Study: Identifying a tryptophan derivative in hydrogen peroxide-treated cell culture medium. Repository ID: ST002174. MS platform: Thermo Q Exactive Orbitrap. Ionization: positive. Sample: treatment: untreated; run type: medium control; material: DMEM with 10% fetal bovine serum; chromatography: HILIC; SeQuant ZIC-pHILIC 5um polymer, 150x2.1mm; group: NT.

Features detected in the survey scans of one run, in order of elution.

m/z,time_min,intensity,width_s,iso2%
244.1285,9.63,4.7e4,15,-
123.0405,9.65,4.7e5,41,-
97.9918,9.65,2.6e5,45,-
165.0878,9.65,1.0e5,35,-
141.0508,9.65,5.1e4,50,-
372.1094,9.65,4.7e4,16,-
128.9536,9.67,2.8e5,15,-
110.0716,9.67,1.0e5,41,-
277.0886,9.67,8.3e4,14,-
575.0905,9.69,5.3e4,14,-
574.0937,9.69,3.8e4,15,-
156.0766,9.72,3.1e5,35,-
344.0902,9.74,1.5e5,11,9
345.0872,9.74,1.3e5,13,-
141.0294,9.74,8.9e4,18,-
220.0632,9.76,1.8e5,13,-
596.2159,9.76,4.0e4,14,-
350.0870,9.79,3.2e5,11,4
291.0206,9.79,8.8e4,10,-
597.2127,9.79,8.2e4,13,25
98.9847,9.79,5.7e4,11,-
333.0715,9.79,4.7e4,13,-
310.0945,9.79,4.6e4,14,-
224.0701,9.79,4.3e4,11,-
166.0906,9.81,2.8e5,7,-
269.0388,9.81,2.4e5,10,-
212.0372,9.81,8.4e4,7,-
134.1175,9.81,8.0e4,41,-
274.1865,9.81,5.7e4,18,-
124.0428,9.81,3.7e4,15,-
175.1074,9.84,2.6e5,14,-
203.1020,9.84,1.8e5,14,-
204.0992,9.84,1.2e5,12,-
162.9842,9.84,9.1e4,52,-
192.0861,9.84,4.5e4,14,-
323.1028,9.86,2.2e5,11,-
322.1057,9.86,1.7e5,9,14
212.1515,9.86,9.5e4,23,-
300.6443,9.86,7.0e4,46,-
228.0141,9.86,4.8e4,13,-
149.0593,9.86,4.2e4,8,-
147.0763,9.86,3.8e4,17,-
106.0866,9.86,3.4e4,73,-
155.1541,9.88,1.1e5,24,-
229.0485,9.88,8.9e4,14,-
250.0087,9.88,7.1e4,9,-
243.9920,9.88,4.8e4,12,-
189.0341,9.88,4.6e4,12,-
167.0526,9.90,3.9e5,12,-
212.0390,9.90,1.2e5,9,-
399.1218,9.90,1.2e5,11,-
194.0484,9.90,7.5e4,14,-
180.0442,9.90,6.9e4,50,-
201.0154,9.90,4.8e4,11,-
164.9817,9.90,4.0e4,8,-
75.0269,9.93,4.7e5,14,-
377.1399,9.93,3.3e5,9,7
375.0621,9.93,1.3e5,9,-
148.0425,9.93,9.3e4,9,-
369.0450,9.93,8.3e4,9,-
160.1078,9.93,7.6e4,15,-
406.1310,9.93,5.9e4,14,-
139.0501,9.93,5.8e4,43,-
397.0441,9.93,5.7e4,10,-
189.0317,9.93,5.1e4,9,-
391.0269,9.93,4.4e4,10,-
131.0161,9.93,4.2e4,14,-
154.0431,9.93,3.5e4,11,-
174.0623,9.93,3.4e4,12,-
167.0502,9.95,3.2e5,13,-
244.0297,9.95,1.1e5,15,-
245.0258,9.95,1.1e5,14,-
375.0496,9.95,5.5e4,10,-
171.0636,9.95,4.8e4,11,-
165.9361,9.97,2.0e5,8,-
188.0807,9.97,8.9e4,16,-
225.9904,9.97,4.8e4,15,-
167.0950,9.97,4.3e4,15,-
338.3406,9.97,3.8e4,56,-
124.0411,9.97,3.6e4,17,-
277.1279,9.99,1.1e5,19,-
224.1121,9.99,6.2e4,12,-
127.1230,9.99,4.5e4,20,-
220.0939,10.01,2.8e5,11,-
109.0814,10.01,6.3e4,15,-
205.0950,10.01,4.5e4,23,-
107.0747,10.01,3.9e4,15,-
267.9749,10.01,3.6e4,9,-
97.0401,10.04,1.8e5,10,-
80.9484,10.04,1.8e5,14,-
82.9455,10.04,4.9e4,16,-
182.0326,10.04,3.7e4,27,-
202.0680,10.06,3.8e4,14,-
212.0380,10.09,1.2e5,23,-
117.0660,10.09,7.2e4,16,-
165.0880,10.09,6.8e4,17,-
247.1281,10.09,3.9e4,17,-
275.0859,10.11,2.5e5,7,-
274.0888,10.11,1.9e5,7,-
148.0966,10.11,1.4e5,10,-
